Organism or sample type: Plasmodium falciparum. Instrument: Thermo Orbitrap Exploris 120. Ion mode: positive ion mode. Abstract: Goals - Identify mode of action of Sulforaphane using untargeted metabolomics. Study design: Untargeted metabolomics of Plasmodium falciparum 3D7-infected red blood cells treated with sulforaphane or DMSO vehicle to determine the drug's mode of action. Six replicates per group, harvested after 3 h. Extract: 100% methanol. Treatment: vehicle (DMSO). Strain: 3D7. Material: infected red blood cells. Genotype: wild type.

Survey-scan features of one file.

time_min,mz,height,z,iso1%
13.99,845.966,6.1e5,-,-
13.99,758.385,6.0e5,-,-
13.99,278.862,4.5e5,-,-
13.99,79.405,3.8e5,-,-
13.99,428.276,3.6e5,-,-
13.99,708.806,3.2e5,-,-
13.99,79.424,3.1e5,-,-
14.01,855.768,6.1e5,-,-
14.01,679.474,4.7e5,-,-
14.02,857.471,1.6e6,-,-
14.02,715.144,1.4e6,-,-
14.02,214.091,1.3e6,-,-
14.02,777.971,1.2e6,-,-
14.02,778.610,1.1e6,-,-
14.02,769.333,1.1e6,-,-
14.02,769.425,7.2e5,-,-
14.02,716.475,6.7e5,-,-
14.02,823.332,6.5e5,-,-
14.02,780.156,6.4e5,-,-
14.02,769.516,4.7e5,-,-
14.02,79.415,3.6e5,-,-
14.04,779.884,2.6e6,-,-
14.04,778.336,2.2e6,-,-
14.04,952.410,9.9e5,3,117
14.04,714.308,8.4e5,-,-
14.04,716.392,4.3e5,-,-
14.04,419.295,4.0e5,-,-
14.04,781.516,3.6e5,-,-
14.04,698.255,3.4e5,-,-
14.04,472.357,2.4e5,-,-
14.05,857.370,2.0e6,-,-
14.05,857.270,1.8e6,-,-
14.05,156.077,1.5e6,-,-
14.05,778.062,1.5e6,-,-
14.05,337.172,1.4e6,-,-
14.05,779.246,1.3e6,-,-
14.05,856.168,1.3e6,-,-
14.05,713.892,1.3e6,-,-
14.05,705.307,9.9e5,-,-
14.05,952.522,9.2e5,-,-
